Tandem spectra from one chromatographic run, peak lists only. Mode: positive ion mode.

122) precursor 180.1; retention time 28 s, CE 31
163.1 100
162.0 39
161.0 20
153.1 5
152.1 23
151.0 14
135.2 20
134.2 66
133.1 52
105.1 7

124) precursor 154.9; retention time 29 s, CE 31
137.1 100
136.0 49
127.1 11
126.1 10
122.1 19
113.1 7
110.2 12
109.1 43
95.2 18
93.1 25

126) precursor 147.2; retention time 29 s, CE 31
130.2 13
129.1 100
112.1 13
75.1 25
73.2 3
72.1 50
58.1 3

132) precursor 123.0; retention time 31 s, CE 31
123.1 5
114.7 5
105.1 11
104.2 3
95.2 44
94.3 10
81.1 100
79.1 32
67.2 11
57.1 16

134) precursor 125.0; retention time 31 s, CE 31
115.9 33
110.2 30
109.0 48
107.2 100
98.2 45
97.3 92
83.2 31
82.1 56
81.1 95
69.2 33

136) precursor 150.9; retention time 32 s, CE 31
132.9 100
123.2 4
109.1 4
107.1 16

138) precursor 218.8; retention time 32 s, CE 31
218.8 5
200.9 100

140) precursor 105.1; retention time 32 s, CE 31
87.2 100

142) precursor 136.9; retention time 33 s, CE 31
128.1 6
119.1 29
118.0 100
117.1 6
109.1 10
108.0 14
95.1 13
93.1 6
91.1 3
81.2 4

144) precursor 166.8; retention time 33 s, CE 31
157.5 20
149.1 100
148.0 23
139.1 36
138.1 17
136.7 22
123.1 35
121.2 30
120.1 49
107.2 16

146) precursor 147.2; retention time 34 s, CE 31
130.1 100
129.3 10

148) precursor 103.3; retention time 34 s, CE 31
86.2 100
85.0 24

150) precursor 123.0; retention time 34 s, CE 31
122.9 22
105.2 3
95.2 32
94.2 7
81.3 100
80.5 8
79.1 7
78.3 3
67.1 15
57.3 18

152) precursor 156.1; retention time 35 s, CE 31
110.1 100

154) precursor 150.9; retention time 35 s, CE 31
133.0 74
132.1 18
127.1 7
123.2 29
122.2 4
109.2 24
107.2 100
95.2 3
93.2 10

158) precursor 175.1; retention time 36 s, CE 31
158.1 100
157.2 83
130.1 41
116.1 50
114.2 5
112.1 4
70.1 6
60.1 54

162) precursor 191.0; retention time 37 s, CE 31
122.9 100

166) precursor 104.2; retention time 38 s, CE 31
104.2 27
61.3 4
60.2 100

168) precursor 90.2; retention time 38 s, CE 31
72.1 100

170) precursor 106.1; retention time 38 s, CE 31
88.1 27
61.2 6
60.1 100

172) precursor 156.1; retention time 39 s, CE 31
110.1 100

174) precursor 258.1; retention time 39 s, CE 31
104.1 100

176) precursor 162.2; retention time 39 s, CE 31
104.1 4
103.1 100
102.1 24
85.1 7
60.1 96

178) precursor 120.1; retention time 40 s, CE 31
102.1 100
74.1 94

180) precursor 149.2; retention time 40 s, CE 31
131.0 14
130.0 100
102.1 20

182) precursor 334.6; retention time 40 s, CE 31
261.0 100
243.0 7
173.1 21
172.1 4
163.1 7
155.1 4
148.1 4
99.0 7

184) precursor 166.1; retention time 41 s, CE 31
149.1 79
147.9 7
131.1 5
102.1 4
75.1 100
74.1 36
56.1 6

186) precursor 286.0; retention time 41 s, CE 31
268.0 100

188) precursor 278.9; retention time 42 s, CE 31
260.9 100
204.9 4

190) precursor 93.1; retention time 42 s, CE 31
75.2 100
57.1 7

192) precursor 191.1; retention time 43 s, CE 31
99.0 8
93.2 100
75.1 5

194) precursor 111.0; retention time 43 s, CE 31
111.1 17
101.6 10
94.1 9
93.1 73
84.2 16
83.2 100
82.2 40
69.2 77
68.1 18
67.1 13

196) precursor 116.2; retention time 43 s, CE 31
70.1 100

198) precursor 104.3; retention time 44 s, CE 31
86.1 100
58.1 18

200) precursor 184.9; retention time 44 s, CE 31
167.1 100
166.1 50
157.1 40
156.1 83
139.1 31
138.1 27
125.0 12
110.1 65
93.1 78
86.2 57

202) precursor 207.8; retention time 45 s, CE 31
190.1 51
189.1 27
179.1 10
164.2 19
162.2 15
161.1 10
134.2 13
133.1 20
109.0 27
88.1 100

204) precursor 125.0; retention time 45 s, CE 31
108.2 25
107.2 100
106.0 48
97.2 76
96.2 45
84.3 25
83.2 23
82.1 53
81.2 47
69.1 24

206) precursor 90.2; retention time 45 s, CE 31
72.1 100
61.6 9

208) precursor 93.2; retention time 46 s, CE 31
75.2 100
57.1 8

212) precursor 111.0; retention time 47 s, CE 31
111.1 15
101.4 21
93.1 75
83.1 100
82.3 18
69.2 45
68.2 12
67.1 12
57.3 5
55.0 8

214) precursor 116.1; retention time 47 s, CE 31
70.1 100

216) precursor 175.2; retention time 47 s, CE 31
157.1 24
129.0 77
112.1 100
70.1 4

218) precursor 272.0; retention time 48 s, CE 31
255.0 100
254.3 11
93.1 6

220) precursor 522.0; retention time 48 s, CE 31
505.0 5
504.3 8
486.6 100
485.8 10
342.8 7
324.9 64

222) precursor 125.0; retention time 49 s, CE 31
125.2 16
109.0 14
107.1 100
106.0 30
97.2 68
96.2 27
82.2 28
81.2 27
80.6 10
68.2 22

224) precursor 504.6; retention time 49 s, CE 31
486.9 100
486.1 58
412.0 25
407.0 63
406.3 53
405.5 52
374.2 27
325.0 64
283.2 37
281.2 25

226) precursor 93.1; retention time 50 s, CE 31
75.2 100
57.1 8

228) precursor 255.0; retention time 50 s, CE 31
123.2 100

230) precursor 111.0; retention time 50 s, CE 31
111.2 28
94.2 11
93.1 100
84.0 8
83.1 91
82.3 34
69.2 57
68.3 24
67.1 13
55.2 11

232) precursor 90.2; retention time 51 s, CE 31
72.1 100
62.1 34
61.4 14

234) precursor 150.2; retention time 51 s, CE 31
150.1 100
133.1 49
132.1 86
131.2 76
123.2 49
121.1 17
107.0 20
104.1 23
103.2 23
90.2 18

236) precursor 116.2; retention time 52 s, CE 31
70.1 100

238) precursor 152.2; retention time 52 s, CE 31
135.1 46
134.2 10
133.0 16
124.2 8
123.1 28
121.1 23
109.1 22
108.1 14
107.2 100
93.2 8

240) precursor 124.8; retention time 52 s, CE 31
125.2 13
107.2 100
106.0 32
97.2 72
96.2 36
83.1 11
82.1 22
81.2 26
69.2 8
68.1 25

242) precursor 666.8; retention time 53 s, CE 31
649.1 55
647.4 97
646.2 81
595.2 70
567.8 66
556.3 76
534.4 62
533.3 100
507.5 47
504.9 94

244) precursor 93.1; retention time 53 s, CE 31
75.2 100
57.1 7

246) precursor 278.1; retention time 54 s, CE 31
260.2 100

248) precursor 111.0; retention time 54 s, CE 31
111.1 11
103.2 12
94.1 10
93.1 91
83.1 100
82.3 19
69.2 35
68.3 16
67.2 17
55.1 11

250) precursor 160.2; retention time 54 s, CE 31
102.1 4
101.0 100
83.0 6
60.1 71

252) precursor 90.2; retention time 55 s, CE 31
72.1 100
62.1 35
60.8 7

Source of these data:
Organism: Rattus norvegicus
Instrument: Thermo Q Exactive Orbitrap
Material: brain tissue
Method: positive mode, reversed phase C18-PFP
Sample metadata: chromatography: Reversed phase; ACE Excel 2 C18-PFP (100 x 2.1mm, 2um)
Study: Cocaine administration and withdrawal
